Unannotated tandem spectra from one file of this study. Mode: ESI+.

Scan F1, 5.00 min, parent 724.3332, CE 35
370.1484 (21)
388.1277 (59)
388.1596 (100)
442.2463 (22)
595.3139 (20)
629.2818 (25)
666.3318 (24)
666.6656 (24)
690.0241 (27)
690.3590 (27)
693.3532 (21)
693.6862 (27)
699.2781 (54)
699.3575 (76)
699.6134 (51)
699.6910 (71)
699.9475 (25)
700.0262 (36)

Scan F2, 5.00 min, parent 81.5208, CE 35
56.9657 (20)
61.0083 (13)
70.0138 (66)
79.0178 (100)

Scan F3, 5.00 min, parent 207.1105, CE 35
120.0808 (21)
127.0391 (28)
143.0526 (100)
147.0441 (27)
160.1122 (71)
161.0598 (21)
161.0961 (22)
162.0551 (22)
166.0864 (25)
179.0705 (19)
183.9820 (30)
185.0129 (67)
188.0014 (27)
189.0547 (42)
189.0918 (22)
190.0500 (21)
190.0864 (29)
203.0227 (27)

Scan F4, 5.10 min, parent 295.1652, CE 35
161.1072 (100)
162.1106 (6)

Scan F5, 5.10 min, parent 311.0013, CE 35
287.9747 (100)
288.9774 (6)
288.9990 (6)
306.0071 (3)
306.9870 (2)
307.0108 (2)

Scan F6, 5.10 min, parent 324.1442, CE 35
121.0301 (100)
122.0335 (5)
144.1044 (10)
163.0421 (24)
181.0532 (72)
182.0566 (4)
224.9870 (2)
225.9900 (2)
226.9737 (5)
226.9880 (11)
244.0005 (3)
265.0597 (23)
265.0779 (47)
266.0630 (2)
266.0811 (4)
305.9673 (2)
307.0521 (2)

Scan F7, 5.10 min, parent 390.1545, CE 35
214.1093 (100)
215.0064 (3)
215.0602 (3)

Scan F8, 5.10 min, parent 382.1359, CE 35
136.0618 (100)
137.0650 (3)
205.0472 (4)
206.0510 (2)
206.0808 (4)
303.0872 (3)
339.0761 (3)

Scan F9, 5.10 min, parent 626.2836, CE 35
286.1478 (35)
383.1743 (59)
383.2059 (100)
483.7368 (34)
540.2641 (43)
553.2309 (87)
554.2332 (47)
554.2890 (71)
554.7900 (29)
568.7199 (50)
568.7773 (97)
569.2212 (32)
569.2791 (48)
590.7309 (37)
590.7921 (53)
591.2935 (28)
617.2424 (31)
617.3065 (45)

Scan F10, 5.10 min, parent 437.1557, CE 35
261.0733 (4)
261.1234 (100)
262.1082 (2)
262.1266 (10)
269.9744 (4)
287.9849 (10)
303.9796 (8)
321.9905 (2)
357.0530 (18)
358.0559 (3)
375.0626 (7)

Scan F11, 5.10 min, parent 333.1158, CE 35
137.0598 (16)
155.0703 (5)
157.0497 (9)
157.0835 (100)
158.0869 (4)
211.0962 (2)
239.0914 (6)
253.0215 (2)
257.1020 (11)
314.0848 (2)
316.0794 (2)
316.1503 (3)

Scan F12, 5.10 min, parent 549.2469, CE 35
229.1182 (47)
230.1218 (4)
286.1397 (4)
399.1872 (100)
400.1907 (16)
448.1987 (7)
451.0419 (7)
469.7199 (8)
470.1220 (11)
474.7119 (6)
483.7172 (99)
484.2185 (44)
484.7202 (10)
513.7277 (51)
514.2290 (25)
514.7305 (6)
540.2411 (16)
540.7425 (7)
